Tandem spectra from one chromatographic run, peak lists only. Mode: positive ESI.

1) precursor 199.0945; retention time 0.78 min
{"Mz": [95.050, 107.052, 111.013, 111.038, 112.006, 125.063, 130.018, 135.076, 140.046, 152.032, 153.090, 157.024, 163.071, 166.064, 168.053, 168.089, 169.080, 172.987, 181.054, 181.081, 182.053, 183.099, 187.071, 189.053, 192.086, 196.074, 197.044, 199.096], "int": [14, 18, 13, 14, 13, 12, 13, 13, 16, 13, 16, 14, 21, 12, 14, 16, 14, 14, 13, 18, 13, 12, 17, 14, 16, 15, 14, 100]}

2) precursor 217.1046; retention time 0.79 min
{"Mz": [95.086, 99.044, 105.078, 114.994, 123.074, 127.025, 137.025, 157.086, 168.073, 176.073, 178.089, 180.068, 181.084, 181.121, 183.067, 183.104, 184.014, 184.052, 187.082, 188.087, 189.051, 194.055, 195.055, 195.094, 196.038, 199.142, 200.117, 217.105], "int": [9, 10, 9, 9, 9, 12, 9, 10, 9, 9, 10, 10, 16, 9, 10, 15, 10, 10, 10, 10, 9, 9, 9, 10, 14, 10, 10, 100]}

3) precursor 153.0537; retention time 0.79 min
{"Mz": [93.030, 97.067, 98.973, 99.014, 101.028, 106.010, 106.067, 108.033, 111.011, 111.075, 112.004, 118.043, 121.045, 126.043, 126.092, 127.049, 128.019, 129.020, 130.016, 131.047, 132.068, 133.067, 136.080, 138.042, 139.023, 141.050, 143.044, 153.054], "int": [14, 15, 13, 13, 15, 13, 12, 17, 21, 14, 34, 13, 16, 17, 19, 18, 14, 36, 28, 33, 19, 14, 18, 16, 16, 20, 17, 100]}

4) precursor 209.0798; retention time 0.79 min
{"Mz": [84.961, 107.073, 125.010, 126.045, 137.025, 143.107, 144.005, 146.016, 154.051, 165.020, 165.081, 167.067, 169.043, 172.092, 174.951, 175.022, 177.006, 179.084, 184.122, 185.054, 185.079, 187.047, 187.090, 188.054, 190.061, 199.053, 200.066, 209.080], "int": [18, 18, 17, 18, 20, 17, 18, 18, 20, 19, 22, 25, 21, 18, 23, 18, 23, 30, 17, 41, 20, 21, 20, 26, 39, 21, 17, 100]}

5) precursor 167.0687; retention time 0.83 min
{"Mz": [97.022, 102.034, 104.056, 107.049, 109.069, 113.975, 120.080, 121.084, 124.087, 125.058, 125.085, 125.986, 127.040, 134.053, 139.065, 139.110, 140.061, 143.994, 145.033, 147.039, 147.082, 149.099, 150.073, 155.052, 156.066, 157.079, 165.092, 167.069], "int": [31, 30, 30, 31, 36, 28, 96, 30, 35, 31, 31, 61, 26, 35, 28, 27, 30, 47, 30, 28, 31, 54, 28, 34, 37, 29, 33, 100]}

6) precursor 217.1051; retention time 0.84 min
{"Mz": [90.065, 97.992, 138.042, 139.082, 141.027, 144.055, 144.098, 150.034, 155.107, 158.083, 159.096, 161.096, 163.103, 166.046, 166.077, 181.129, 183.066, 183.101, 186.075, 193.074, 194.066, 195.059, 197.069, 199.096, 201.078, 207.082, 213.042, 217.104], "int": [12, 13, 15, 12, 12, 13, 12, 11, 11, 12, 13, 13, 12, 12, 12, 11, 15, 39, 13, 12, 13, 12, 13, 13, 12, 13, 11, 100]}

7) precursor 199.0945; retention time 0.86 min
{"Mz": [82.067, 123.079, 135.079, 138.024, 139.051, 139.077, 148.027, 155.032, 155.107, 164.038, 164.079, 171.032, 171.089, 176.060, 177.070, 178.049, 178.076, 179.048, 180.055, 181.055, 181.091, 181.124, 183.103, 183.137, 187.080, 191.091, 193.040, 199.092], "int": [20, 21, 20, 18, 20, 27, 24, 21, 18, 20, 20, 19, 21, 21, 20, 21, 19, 18, 33, 18, 27, 28, 20, 20, 20, 20, 20, 100]}

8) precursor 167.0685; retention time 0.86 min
{"Mz": [81.018, 84.961, 97.030, 97.065, 107.083, 108.019, 109.065, 112.041, 120.082, 121.099, 121.972, 134.040, 134.067, 135.064, 136.051, 139.004, 143.031, 143.997, 149.115, 154.051, 155.060, 156.046, 156.066, 157.050, 159.088, 161.068, 164.072, 167.069], "int": [21, 32, 19, 17, 17, 18, 19, 16, 54, 26, 20, 21, 17, 20, 21, 17, 17, 31, 18, 17, 16, 20, 20, 20, 19, 16, 18, 100]}

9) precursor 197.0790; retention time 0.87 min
{"Mz": [91.053, 95.088, 99.040, 119.888, 123.046, 125.041, 125.059, 126.949, 128.020, 132.054, 135.051, 136.064, 137.063, 139.018, 139.059, 140.046, 144.067, 146.027, 152.103, 163.076, 167.095, 174.069, 176.102, 181.049, 185.069, 185.076, 187.076, 197.078], "int": [12, 13, 13, 12, 12, 15, 12, 12, 11, 13, 12, 12, 12, 12, 13, 21, 13, 13, 15, 25, 12, 14, 13, 14, 12, 13, 13, 100]}

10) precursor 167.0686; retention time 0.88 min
{"Mz": [84.959, 100.035, 107.052, 107.087, 108.021, 112.031, 118.043, 120.078, 121.061, 125.036, 125.060, 125.987, 127.047, 128.018, 135.052, 136.055, 138.073, 139.041, 143.996, 149.025, 149.057, 149.963, 151.073, 156.064, 158.039, 161.063, 163.080, 167.068], "int": [16, 20, 16, 18, 17, 21, 16, 36, 21, 20, 24, 45, 19, 17, 16, 16, 14, 15, 16, 48, 15, 16, 15, 16, 17, 14, 14, 100]}

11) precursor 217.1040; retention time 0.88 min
{"Mz": [95.084, 100.075, 105.001, 127.076, 130.047, 135.117, 141.089, 154.064, 157.084, 168.117, 169.038, 175.004, 175.062, 177.066, 178.108, 181.085, 183.103, 185.083, 186.039, 187.029, 187.066, 196.065, 199.096, 201.991, 205.034, 212.094, 214.079, 217.103], "int": [9, 12, 10, 10, 12, 9, 15, 10, 11, 9, 9, 12, 13, 11, 10, 9, 16, 10, 10, 10, 10, 9, 16, 9, 13, 12, 10, 100]}

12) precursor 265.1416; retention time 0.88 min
{"Mz": [99.047, 131.083, 151.107, 165.095, 171.001, 172.097, 179.075, 184.079, 185.135, 186.058, 191.065, 192.061, 195.090, 200.100, 202.068, 203.078, 205.054, 209.046, 209.117, 212.068, 213.093, 217.082, 236.102, 237.022, 238.138, 241.061, 247.030, 265.142], "int": [18, 19, 18, 22, 19, 20, 21, 19, 20, 21, 19, 21, 21, 25, 20, 19, 21, 24, 19, 19, 20, 19, 23, 31, 18, 23, 23, 100]}

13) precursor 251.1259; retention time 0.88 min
{"Mz": [105.068, 114.064, 122.071, 123.045, 123.083, 125.099, 145.016, 151.070, 152.079, 153.130, 162.068, 162.086, 163.095, 173.079, 185.062, 191.084, 192.075, 195.045, 198.080, 201.074, 205.034, 209.114, 212.030, 221.081, 237.028, 239.139, 241.917, 251.123], "int": [25, 18, 20, 17, 15, 16, 16, 18, 16, 15, 16, 26, 20, 16, 16, 18, 15, 16, 16, 15, 15, 15, 17, 31, 17, 19, 15, 100]}

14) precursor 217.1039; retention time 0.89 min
{"Mz": [81.067, 97.990, 109.076, 139.036, 140.023, 141.091, 155.103, 166.036, 167.049, 167.087, 169.087, 171.157, 172.139, 176.097, 177.066, 177.093, 186.037, 187.065, 189.059, 191.054, 192.097, 193.084, 195.084, 196.054, 197.059, 197.980, 209.059, 217.106], "int": [10, 10, 12, 9, 9, 12, 10, 9, 10, 9, 9, 9, 9, 9, 12, 17, 9, 9, 10, 9, 10, 11, 11, 10, 11, 9, 10, 100]}

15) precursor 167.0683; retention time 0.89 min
{"Mz": [84.958, 107.025, 109.050, 114.018, 118.043, 120.081, 121.049, 125.987, 126.973, 128.039, 130.047, 130.990, 133.056, 134.040, 136.032, 143.995, 144.025, 144.060, 145.038, 146.059, 147.070, 149.953, 151.044, 151.102, 155.056, 155.107, 157.064, 167.068], "int": [52, 22, 23, 21, 21, 49, 23, 43, 20, 22, 23, 23, 20, 22, 23, 63, 19, 21, 19, 21, 20, 22, 22, 18, 23, 21, 20, 100]}

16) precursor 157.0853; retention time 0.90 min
{"Mz": [80.016, 93.071, 96.083, 97.064, 97.992, 99.044, 109.063, 110.099, 111.013, 111.084, 112.083, 112.967, 112.990, 113.037, 121.062, 123.019, 124.049, 126.041, 130.052, 138.045, 139.074, 139.115, 140.042, 140.108, 140.958, 141.089, 146.069, 157.084], "int": [24, 17, 19, 22, 18, 37, 17, 19, 19, 20, 19, 21, 20, 16, 15, 19, 21, 21, 20, 26, 32, 16, 16, 18, 40, 30, 17, 100]}

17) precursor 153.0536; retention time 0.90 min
{"Mz": [86.056, 97.067, 106.038, 108.029, 108.044, 109.044, 109.991, 110.027, 112.012, 118.041, 119.017, 121.041, 122.040, 125.060, 128.044, 129.027, 130.023, 131.019, 131.053, 132.045, 132.066, 135.078, 142.039, 143.005, 143.055, 144.134, 145.064, 153.053], "int": [14, 18, 19, 17, 13, 16, 14, 23, 14, 16, 17, 19, 16, 20, 17, 15, 31, 16, 22, 15, 19, 24, 14, 16, 16, 25, 19, 100]}

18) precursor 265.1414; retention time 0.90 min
{"Mz": [99.047, 135.119, 138.024, 141.060, 149.132, 153.051, 165.081, 174.098, 176.121, 179.064, 181.110, 181.965, 182.056, 183.015, 183.071, 200.021, 213.143, 215.046, 222.079, 229.071, 230.044, 231.116, 243.062, 243.084, 247.133, 247.225, 263.103, 265.141], "int": [26, 22, 26, 25, 25, 27, 25, 24, 25, 33, 23, 23, 21, 24, 22, 25, 24, 25, 22, 24, 33, 23, 26, 26, 23, 34, 26, 100]}

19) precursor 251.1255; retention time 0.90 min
{"Mz": [95.084, 107.071, 143.108, 149.059, 157.090, 157.099, 169.085, 171.076, 172.093, 179.054, 181.086, 183.031, 185.073, 188.090, 189.092, 190.042, 190.076, 194.058, 194.078, 194.105, 205.077, 207.058, 211.096, 218.080, 221.084, 230.089, 249.027, 251.127], "int": [16, 15, 16, 15, 16, 17, 16, 19, 15, 17, 15, 17, 15, 17, 18, 17, 17, 22, 15, 23, 18, 15, 15, 17, 15, 15, 16, 100]}

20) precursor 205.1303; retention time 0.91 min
{"Mz": [97.026, 97.988, 115.045, 123.081, 140.042, 142.039, 146.051, 147.041, 150.068, 153.024, 162.971, 165.094, 169.090, 172.060, 172.193, 175.058, 178.122, 179.043, 182.123, 184.068, 184.095, 185.035, 186.094, 189.095, 193.067, 195.131, 201.071, 205.132], "int": [53, 43, 55, 69, 40, 61, 47, 54, 49, 40, 44, 40, 56, 41, 47, 45, 46, 44, 48, 52, 44, 49, 100, 44, 50, 43, 44, 64]}

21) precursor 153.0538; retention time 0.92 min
{"Mz": [92.019, 93.033, 95.050, 100.038, 107.085, 109.065, 111.039, 112.006, 118.043, 123.044, 123.059, 124.996, 125.058, 127.079, 129.020, 130.047, 131.063, 132.050, 135.106, 136.022, 138.047, 139.044, 141.073, 144.175, 146.996, 147.037, 148.029, 153.054], "int": [28, 26, 44, 23, 23, 23, 26, 24, 26, 29, 57, 27, 23, 33, 43, 26, 40, 28, 29, 23, 29, 24, 28, 29, 23, 26, 23, 100]}

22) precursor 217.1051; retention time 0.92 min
{"Mz": [95.086, 99.045, 109.067, 119.017, 125.093, 130.043, 133.057, 135.064, 139.039, 141.066, 141.095, 147.978, 159.051, 175.036, 181.092, 181.127, 183.104, 186.049, 186.067, 192.999, 193.045, 195.084, 197.052, 198.136, 199.103, 204.145, 206.052, 217.105], "int": [29, 29, 18, 15, 23, 14, 18, 15, 15, 14, 14, 14, 20, 14, 14, 14, 26, 18, 18, 14, 18, 18, 14, 17, 16, 16, 18, 100]}

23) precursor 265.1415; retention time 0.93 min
{"Mz": [132.915, 135.085, 173.108, 177.093, 179.021, 180.075, 183.071, 185.089, 189.061, 189.089, 192.069, 192.113, 196.040, 200.064, 200.097, 202.057, 202.086, 206.138, 209.094, 209.119, 209.166, 217.089, 223.091, 241.101, 245.125, 249.145, 253.113, 265.141], "int": [29, 29, 24, 27, 27, 31, 37, 32, 24, 25, 25, 24, 35, 25, 24, 27, 26, 28, 28, 48, 26, 33, 39, 25, 28, 66, 25, 100]}

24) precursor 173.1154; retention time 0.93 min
{"Mz": [81.032, 109.101, 110.007, 110.977, 126.042, 127.110, 128.019, 130.083, 131.069, 137.058, 137.095, 142.034, 143.065, 143.086, 143.105, 144.032, 149.936, 150.063, 151.083, 152.093, 153.088, 154.091, 155.071, 155.106, 157.124, 161.068, 163.067, 164.077], "int": [37, 49, 52, 36, 39, 49, 89, 40, 59, 43, 62, 35, 36, 40, 34, 42, 35, 38, 38, 37, 37, 42, 47, 100, 41, 39, 35, 34]}

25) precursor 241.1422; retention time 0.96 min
{"Mz": [98.977, 99.046, 112.086, 113.134, 123.044, 126.052, 128.026, 137.097, 141.053, 143.110, 144.022, 156.089, 167.070, 180.076, 183.100, 188.103, 190.074, 193.051, 201.043, 203.069, 208.089, 209.019, 209.045, 222.085, 223.133, 225.116, 230.153, 234.129], "int": [34, 66, 31, 34, 33, 43, 40, 35, 33, 32, 38, 35, 34, 33, 100, 36, 42, 32, 39, 31, 42, 32, 32, 35, 41, 35, 33, 38]}

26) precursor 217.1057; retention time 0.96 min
{"Mz": [109.102, 134.112, 135.083, 137.028, 139.051, 139.072, 141.055, 141.166, 157.076, 159.079, 171.032, 176.050, 179.096, 181.088, 183.100, 183.139, 186.045, 189.048, 194.041, 194.069, 196.029, 196.087, 197.084, 198.081, 199.052, 201.058, 204.066, 217.103], "int": [6, 7, 7, 12, 6, 10, 7, 6, 6, 7, 7, 6, 6, 12, 16, 6, 7, 7, 7, 12, 6, 7, 7, 9, 8, 9, 7, 100]}

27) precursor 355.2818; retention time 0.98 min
{"Mz": [115.077, 128.039, 139.034, 143.107, 163.080, 174.085, 177.093, 183.026, 183.101, 198.083, 204.054, 211.088, 213.118, 218.059, 226.072, 234.111, 235.101, 236.940, 242.013, 256.136, 278.046, 278.119, 283.127, 299.019, 321.179, 341.107, 349.158, 355.281], "int": [13, 14, 13, 13, 16, 14, 15, 19, 44, 14, 15, 16, 13, 15, 13, 12, 14, 14, 14, 13, 13, 12, 13, 13, 12, 13, 17, 100]}

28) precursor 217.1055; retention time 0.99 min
{"Mz": [83.087, 97.067, 99.043, 111.078, 125.034, 127.074, 139.077, 141.094, 144.079, 148.036, 152.042, 161.894, 168.073, 171.094, 173.118, 175.033, 180.101, 181.088, 182.051, 182.072, 183.100, 184.025, 187.060, 188.060, 189.045, 199.067, 199.137, 217.105], "int": [8, 8, 13, 8, 8, 11, 7, 7, 8, 7, 7, 7, 9, 12, 7, 7, 9, 8, 8, 8, 18, 7, 7, 7, 8, 7, 7, 100]}

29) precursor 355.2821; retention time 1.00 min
{"Mz": [129.056, 155.084, 165.051, 183.063, 183.099, 192.078, 193.051, 195.066, 195.099, 197.088, 199.094, 203.075, 215.098, 221.099, 229.077, 233.075, 245.044, 251.128, 259.017, 261.067, 274.194, 285.068, 290.165, 299.119, 303.187, 338.121, 341.063, 355.284], "int": [12, 9, 9, 13, 27, 9, 11, 10, 9, 9, 14, 9, 11, 10, 17, 10, 12, 10, 11, 11, 10, 9, 10, 10, 11, 12, 9, 100]}

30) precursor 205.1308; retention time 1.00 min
{"Mz": [97.028, 107.048, 112.027, 114.092, 117.054, 118.065, 118.978, 143.107, 145.088, 146.028, 147.068, 149.100, 151.039, 151.078, 160.954, 164.087, 165.066, 170.058, 174.077, 184.084, 184.106, 186.088, 187.022, 187.097, 190.056, 193.081, 202.942, 205.130], "int": [29, 24, 34, 31, 24, 51, 29, 24, 48, 29, 25, 27, 24, 28, 25, 30, 24, 31, 31, 25, 28, 48, 26, 66, 25, 30, 25, 100]}

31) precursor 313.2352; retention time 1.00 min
{"Mz": [128.123, 137.100, 138.103, 140.084, 146.093, 147.049, 149.018, 151.080, 153.054, 169.088, 175.080, 176.081, 180.091, 183.100, 183.150, 193.082, 199.075, 209.118, 222.102, 223.087, 226.123, 234.115, 246.044, 266.059, 271.266, 273.060, 279.041, 313.236], "int": [19, 18, 16, 18, 17, 15, 22, 18, 16, 14, 21, 16, 15, 29, 16, 14, 16, 24, 14, 16, 15, 14, 16, 14, 14, 14, 15, 100]}

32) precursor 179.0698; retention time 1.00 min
{"Mz": [94.065, 98.068, 113.069, 118.041, 124.049, 125.100, 127.038, 137.023, 140.056, 143.019, 143.072, 143.105, 144.027, 145.112, 147.044, 150.068, 155.065, 157.084, 161.068, 162.081, 162.139, 163.108, 167.045, 168.042, 170.078, 171.084, 175.080, 179.067], "int": [18, 21, 18, 18, 19, 23, 17, 33, 21, 24, 27, 19, 31, 19, 22, 25, 19, 28, 25, 21, 19, 20, 25, 21, 22, 22, 22, 100]}

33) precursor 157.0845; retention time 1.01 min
{"Mz": [94.042, 95.084, 96.053, 97.064, 97.992, 106.034, 110.105, 110.977, 111.081, 112.033, 115.079, 119.004, 120.058, 126.054, 127.049, 137.037, 139.001, 139.044, 139.074, 139.111, 140.084, 141.061, 141.093, 145.064, 152.064, 153.076, 155.005, 157.083], "int": [23, 39, 24, 57, 25, 24, 22, 25, 72, 25, 23, 26, 22, 26, 24, 24, 21, 27, 75, 38, 24, 27, 24, 49, 24, 27, 25, 100]}

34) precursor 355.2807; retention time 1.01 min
{"Mz": [114.094, 127.076, 143.110, 157.089, 162.079, 181.079, 183.065, 183.099, 184.099, 197.077, 202.068, 214.093, 217.065, 223.093, 225.114, 248.147, 263.070, 268.073, 276.130, 278.069, 293.142, 308.171, 326.183, 331.236, 333.225, 335.126, 353.111, 355.282], "int": [11, 9, 10, 9, 9, 10, 10, 34, 10, 17, 9, 9, 12, 10, 10, 10, 11, 12, 11, 10, 9, 10, 12, 12, 12, 9, 10, 100]}

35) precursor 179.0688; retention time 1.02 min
{"Mz": [100.020, 101.056, 103.022, 109.017, 115.077, 116.028, 117.037, 118.046, 123.052, 123.085, 127.025, 130.038, 131.046, 132.018, 137.023, 137.105, 142.082, 143.075, 145.021, 150.058, 154.044, 157.069, 158.057, 159.052, 160.052, 161.045, 163.029, 168.058], "int": [44, 76, 54, 55, 51, 49, 50, 53, 53, 56, 57, 62, 50, 46, 100, 48, 69, 53, 62, 52, 49, 44, 77, 62, 73, 44, 45, 67]}

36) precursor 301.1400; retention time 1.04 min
{"Mz": [101.058, 103.095, 119.034, 137.057, 145.016, 154.046, 165.052, 167.046, 169.080, 170.084, 171.030, 174.071, 183.103, 186.091, 203.052, 205.128, 206.095, 215.021, 229.038, 229.095, 235.134, 236.099, 250.174, 253.097, 258.045, 269.099, 285.998, 301.139], "int": [23, 24, 25, 25, 29, 23, 35, 24, 23, 27, 23, 23, 38, 22, 22, 23, 24, 22, 23, 22, 22, 22, 23, 22, 28, 22, 30, 100]}

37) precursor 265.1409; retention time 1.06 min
{"Mz": [99.121, 110.977, 124.089, 125.087, 135.036, 143.107, 147.114, 151.077, 153.054, 167.100, 181.059, 185.081, 185.135, 189.080, 191.076, 194.105, 197.052, 201.077, 202.101, 216.094, 217.107, 219.096, 225.065, 244.095, 245.131, 249.146, 252.089, 265.140], "int": [12, 12, 13, 12, 15, 16, 13, 29, 13, 13, 13, 14, 15, 14, 17, 15, 20, 13, 12, 16, 15, 14, 13, 13, 13, 18, 13, 100]}

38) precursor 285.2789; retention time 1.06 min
{"Mz": [85.102, 112.119, 114.095, 135.119, 137.060, 155.103, 157.124, 161.032, 183.112, 184.046, 188.089, 193.065, 199.134, 200.089, 201.184, 204.056, 207.101, 209.120, 212.056, 219.079, 221.062, 224.089, 243.087, 245.071, 251.162, 255.040, 261.010, 280.081], "int": [67, 67, 74, 68, 94, 74, 72, 100, 72, 67, 84, 78, 75, 69, 74, 69, 68, 96, 75, 84, 75, 71, 71, 73, 71, 73, 73, 79]}

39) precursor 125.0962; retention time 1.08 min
{"Mz": [83.085, 84.956, 93.011, 95.048, 97.106, 98.090, 100.988, 107.085, 108.095, 114.066, 120.929, 122.040, 123.083, 125.094], "int": [9, 18, 15, 13, 8, 9, 12, 13, 12, 15, 15, 14, 16, 100]}

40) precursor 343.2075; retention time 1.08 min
{"Mz": [115.079, 125.094, 143.105, 165.092, 166.038, 173.062, 176.097, 181.121, 183.060, 183.100, 184.109, 198.098, 205.123, 211.100, 217.077, 227.086, 229.019, 239.114, 243.124, 244.095, 249.115, 263.083, 271.033, 285.183, 313.051, 326.043, 327.070, 341.264], "int": [9, 9, 10, 13, 11, 11, 11, 13, 21, 100, 20, 11, 10, 11, 10, 9, 9, 12, 15, 9, 11, 10, 10, 11, 11, 10, 11, 13]}

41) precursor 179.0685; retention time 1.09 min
{"Mz": [96.993, 97.032, 97.067, 110.105, 117.035, 118.078, 125.098, 132.047, 136.074, 138.014, 141.048, 149.054, 151.036, 152.022, 155.102, 158.060, 158.075, 159.063, 159.081, 159.975, 161.007, 161.977, 164.049, 168.078, 170.071, 171.086, 175.083, 179.072], "int": [24, 28, 27, 30, 28, 26, 31, 22, 30, 28, 25, 37, 31, 31, 26, 76, 38, 35, 29, 36, 26, 23, 33, 29, 30, 100, 30, 76]}

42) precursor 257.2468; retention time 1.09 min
{"Mz": [87.044, 95.049, 114.090, 119.050, 146.052, 151.068, 159.051, 163.098, 177.003, 181.086, 183.075, 184.095, 187.101, 190.060, 191.045, 195.059, 199.108, 200.092, 212.065, 223.105, 223.142, 230.071, 231.058, 236.172, 239.076, 246.093, 249.115, 257.245], "int": [37, 39, 64, 40, 36, 39, 36, 41, 64, 43, 39, 44, 36, 35, 36, 43, 49, 43, 38, 43, 73, 36, 42, 39, 57, 47, 37, 100]}

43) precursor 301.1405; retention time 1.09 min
{"Mz": [107.085, 111.080, 143.112, 146.038, 155.109, 160.035, 169.049, 172.055, 175.054, 177.048, 183.103, 194.108, 196.090, 200.092, 208.086, 221.072, 224.023, 228.085, 259.254, 261.107, 265.106, 277.095, 280.068, 283.080, 283.171, 284.151, 285.138, 301.144], "int": [27, 26, 28, 33, 32, 26, 24, 30, 24, 33, 40, 27, 28, 27, 28, 26, 24, 27, 26, 27, 29, 27, 26, 29, 26, 36, 24, 100]}

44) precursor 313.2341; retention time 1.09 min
{"Mz": [97.105, 131.074, 153.059, 158.042, 159.076, 172.079, 174.061, 181.085, 183.101, 184.105, 187.011, 187.058, 199.077, 199.094, 209.118, 211.088, 211.166, 219.073, 222.082, 224.050, 229.059, 257.075, 280.051, 284.182, 293.136, 295.120, 296.139, 313.233], "int": [17, 18, 21, 18, 17, 16, 20, 16, 19, 16, 17, 16, 29, 22, 17, 21, 31, 16, 17, 18, 16, 16, 19, 16, 18, 16, 16, 100]}

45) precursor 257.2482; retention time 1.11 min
{"Mz": [97.102, 110.064, 121.062, 122.106, 125.096, 129.058, 134.054, 139.037, 164.089, 171.088, 171.995, 179.083, 180.084, 181.118, 184.049, 190.077, 193.082, 194.094, 196.062, 205.185, 211.134, 226.060, 226.284, 227.128, 237.123, 241.033, 248.175, 257.250], "int": [36, 36, 45, 38, 34, 34, 33, 34, 44, 45, 40, 95, 36, 43, 38, 36, 34, 42, 36, 34, 43, 35, 39, 34, 36, 34, 36, 100]}

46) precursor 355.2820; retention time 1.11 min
{"Mz": [81.071, 90.063, 97.101, 127.045, 157.089, 166.087, 167.072, 181.061, 181.110, 183.099, 192.069, 193.083, 195.065, 197.053, 197.076, 202.079, 224.080, 225.108, 243.121, 245.196, 247.083, 267.090, 285.108, 291.110, 300.141, 307.365, 322.677, 355.281], "int": [25, 21, 24, 31, 20, 20, 21, 21, 19, 61, 21, 22, 24, 24, 27, 25, 23, 38, 21, 25, 20, 25, 20, 19, 23, 21, 23, 100]}

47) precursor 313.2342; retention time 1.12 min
{"Mz": [99.044, 139.076, 153.090, 167.087, 172.102, 179.057, 181.083, 183.099, 184.106, 199.097, 204.090, 207.086, 212.053, 212.100, 215.072, 219.052, 224.121, 227.063, 234.108, 240.151, 252.136, 266.193, 282.161, 292.132, 293.125, 293.694, 297.142, 313.233], "int": [20, 24, 19, 21, 27, 23, 30, 67, 20, 21, 20, 24, 23, 19, 20, 22, 24, 22, 22, 19, 22, 23, 22, 23, 22, 19, 20, 100]}

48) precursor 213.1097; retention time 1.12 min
{"Mz": [100.079, 107.054, 107.068, 111.984, 113.100, 130.083, 137.102, 137.991, 142.049, 143.997, 149.044, 151.039, 153.090, 158.039, 158.062, 162.003, 167.108, 171.062, 175.087, 181.083, 190.044, 192.080, 193.079, 194.088, 196.120, 201.099, 203.032, 204.088], "int": [66, 78, 59, 61, 59, 99, 69, 59, 58, 70, 62, 63, 56, 56, 72, 54, 59, 62, 59, 63, 55, 55, 61, 77, 100, 54, 56, 68]}

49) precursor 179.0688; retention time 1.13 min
{"Mz": [109.069, 118.044, 118.969, 121.034, 127.052, 127.078, 132.070, 137.056, 138.058, 141.088, 142.065, 143.066, 143.105, 144.046, 149.056, 157.101, 158.089, 160.102, 161.061, 161.080, 162.086, 166.056, 167.067, 168.060, 170.040, 171.084, 172.076, 179.071], "int": [38, 38, 29, 28, 37, 28, 31, 31, 29, 33, 38, 42, 70, 32, 31, 33, 28, 30, 39, 36, 37, 31, 31, 29, 41, 30, 33, 100]}

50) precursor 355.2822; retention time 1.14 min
{"Mz": [86.104, 126.101, 143.117, 154.019, 157.964, 165.069, 169.962, 177.027, 180.140, 181.084, 183.099, 195.064, 195.103, 196.102, 200.072, 213.048, 216.099, 217.197, 223.051, 225.107, 227.075, 249.052, 259.094, 266.136, 267.134, 269.076, 346.100, 355.280], "int": [16, 12, 14, 14, 12, 15, 12, 12, 17, 12, 46, 15, 15, 15, 13, 13, 13, 12, 14, 20, 13, 12, 13, 16, 13, 14, 13, 100]}

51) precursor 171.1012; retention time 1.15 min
{"Mz": [84.960, 94.076, 95.051, 95.086, 98.067, 98.978, 106.001, 108.004, 109.959, 111.082, 112.009, 113.058, 119.017, 125.058, 134.077, 139.049, 143.076, 144.003, 148.976, 152.064, 153.088, 153.108, 155.109, 159.072, 160.068, 163.095, 168.071, 171.099], "int": [35, 34, 36, 38, 31, 44, 37, 40, 36, 36, 33, 42, 34, 62, 31, 38, 35, 35, 30, 45, 58, 29, 47, 40, 37, 31, 32, 100]}

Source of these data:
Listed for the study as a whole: Homo sapiens, environmental samples
Acquired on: maXis
Preparation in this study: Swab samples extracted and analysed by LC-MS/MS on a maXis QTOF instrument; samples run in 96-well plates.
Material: house wall surface
Title: Amazon skin and environmental samples
Repository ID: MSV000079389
